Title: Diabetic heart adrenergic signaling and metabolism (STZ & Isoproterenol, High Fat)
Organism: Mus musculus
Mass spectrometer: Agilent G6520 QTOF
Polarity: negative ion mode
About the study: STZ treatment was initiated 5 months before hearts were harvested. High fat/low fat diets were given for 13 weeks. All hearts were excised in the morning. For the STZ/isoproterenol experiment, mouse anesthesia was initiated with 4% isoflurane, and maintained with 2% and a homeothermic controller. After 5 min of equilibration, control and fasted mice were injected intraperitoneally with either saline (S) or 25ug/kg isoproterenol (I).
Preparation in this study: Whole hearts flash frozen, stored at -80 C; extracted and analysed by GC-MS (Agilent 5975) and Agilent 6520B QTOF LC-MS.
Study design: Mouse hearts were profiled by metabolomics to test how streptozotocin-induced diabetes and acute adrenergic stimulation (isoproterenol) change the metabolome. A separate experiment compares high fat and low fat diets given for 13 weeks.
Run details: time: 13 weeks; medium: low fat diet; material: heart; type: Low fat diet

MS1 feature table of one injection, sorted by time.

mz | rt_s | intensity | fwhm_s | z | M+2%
253.044 | 1102 | 3.1e3 | 20 | - | -
463.260 | 1102 | 9.6e2 | 15 | - | -
210.926 | 1104 | 2.8e3 | 150 | - | -
408.273 | 1104 | 1.1e3 | 22 | - | -
959.953 | 1104 | 1.1e3 | 188 | - | -
293.886 | 1104 | 9.3e2 | 29 | - | -
287.905 | 1106 | 1.7e3 | 105 | - | -
177.032 | 1106 | 1.2e3 | 17 | - | -
462.266 | 1106 | 8.6e2 | 6 | - | -
345.084 | 1107 | 7.9e2 | 17 | - | -
268.895 | 1109 | 1.3e3 | 109 | - | -
340.051 | 1109 | 9.9e2 | 21 | - | -
112.985 | 1110 | 1.4e3 | 10 | - | -
156.941 | 1110 | 1.3e3 | 53 | - | -
155.942 | 1110 | 1.1e3 | 23 | - | -
329.025 | 1111 | 2.0e3 | 10 | - | -
603.948 | 1111 | 1.6e3 | 517 | - | -
307.076 | 1111 | 9.4e2 | 13 | - | -
366.880 | 1111 | 8.4e2 | 15 | - | -
245.108 | 1112 | 1.5e3 | 24 | - | -
357.097 | 1112 | 1.5e3 | 11 | - | -
263.002 | 1112 | 8.6e2 | 27 | - | -
408.272 | 1114 | 1.1e3 | 18 | - | -
274.872 | 1114 | 8.6e2 | 13 | - | -
209.930 | 1115 | 8.8e2 | 73 | - | -
325.015 | 1116 | 1.1e3 | 27 | - | -
272.879 | 1116 | 7.7e2 | 6 | - | -
281.065 | 1117 | 9.6e2 | 6 | - | -
263.108 | 1117 | 9.0e2 | 8 | - | -
423.265 | 1117 | 8.0e2 | 42 | - | -
194.906 | 1118 | 1.4e3 | 17 | - | -
256.230 | 1118 | 1.1e3 | 94 | - | -
246.000 | 1119 | 1.2e3 | 7 | - | -
366.876 | 1119 | 7.7e2 | 10 | - | -
267.059 | 1120 | 9.8e2 | 5 | - | -
245.091 | 1121 | 1.1e3 | 6 | - | -
202.064 | 1121 | 9.4e2 | 13 | - | -
377.130 | 1121 | 8.7e2 | 9 | - | -
297.062 | 1121 | 7.8e2 | 7 | - | -
281.060 | 1122 | 1.1e3 | 13 | - | -
461.263 | 1124 | 2.1e3 | 240 | - | -
231.064 | 1124 | 1.5e3 | 7 | - | -
407.272 | 1125 | 2.8e3 | 237 | - | -
71.013 | 1125 | 1.7e3 | 9 | - | -
309.094 | 1125 | 1.7e3 | 16 | - | -
233.072 | 1125 | 1.4e3 | 9 | - | -
189.055 | 1126 | 1.8e3 | 8 | - | -
115.001 | 1127 | 2.4e3 | 14 | - | -
205.064 | 1127 | 9.3e2 | 13 | - | -
218.062 | 1128 | 3.4e3 | 8 | 1 | -
312.903 | 1128 | 7.8e2 | 19 | - | -
366.878 | 1129 | 7.9e2 | 20 | - | -
257.920 | 1130 | 9.9e2 | 42 | - | -
322.037 | 1130 | 9.7e2 | 9 | - | -
408.276 | 1130 | 8.2e2 | 6 | - | -
203.056 | 1131 | 3.2e3 | 6 | - | -
114.017 | 1131 | 2.0e3 | 8 | - | -
156.027 | 1131 | 1.4e3 | 10 | - | -
463.260 | 1131 | 1.0e3 | 31 | - | -
88.038 | 1132 | 1.4e3 | 8 | - | -
176.042 | 1132 | 1.3e3 | 13 | - | -
322.040 | 1132 | 1.0e3 | 13 | - | -
282.246 | 1132 | 9.6e2 | 120 | - | -
112.045 | 1133 | 1.3e3 | 8 | - | -
629.118 | 1134 | 2.9e3 | 9 | 1 | -
196.902 | 1134 | 1.1e3 | 10 | - | -
644.015 | 1135 | 1.9e3 | 9 | 1 | -
489.269 | 1135 | 1.2e3 | 36 | - | -
628.043 | 1136 | 3.8e3 | 9 | - | -
161.042 | 1136 | 2.2e3 | 8 | - | -
200.052 | 1136 | 2.0e3 | 8 | - | -
325.022 | 1136 | 8.0e2 | 10 | - | -
194.902 | 1137 | 1.4e3 | 5 | - | -
126.053 | 1138 | 1.4e3 | 8 | - | -
435.273 | 1138 | 8.9e2 | 43 | - | -
82.065 | 1139 | 2.8e3 | 8 | - | -
145.049 | 1139 | 2.1e3 | 10 | - | -
477.066 | 1139 | 1.8e3 | 10 | 1 | -
357.083 | 1139 | 1.6e3 | 11 | - | -
413.107 | 1139 | 1.2e3 | 10 | - | -
457.050 | 1139 | 1.2e3 | 10 | - | -
402.099 | 1139 | 9.4e2 | 9 | - | -
251.001 | 1140 | 2.7e3 | 8 | - | -
328.974 | 1140 | 2.3e3 | 6 | - | -
103.037 | 1140 | 2.0e3 | 6 | - | -
379.064 | 1140 | 1.5e3 | 10 | - | -
152.982 | 1141 | 1.4e3 | 8 | - | -
536.058 | 1141 | 1.4e3 | 10 | - | -
564.050 | 1141 | 1.0e3 | 11 | - | -
177.036 | 1141 | 7.9e2 | 15 | - | -
173.077 | 1142 | 2.1e3 | 10 | - | -
408.271 | 1143 | 8.7e2 | 15 | - | -
131.032 | 1143 | 8.1e2 | 8 | - | -
300.043 | 1144 | 1.8e3 | 12 | - | -
117.011 | 1144 | 1.7e3 | 9 | - | -
117.014 | 1145 | 2.1e3 | 6 | - | -
125.094 | 1145 | 1.0e3 | 7 | - | -
201.109 | 1146 | 1.4e3 | 10 | - | -
313.962 | 1147 | 2.0e3 | 18 | - | -
157.008 | 1147 | 1.2e3 | 10 | - | -
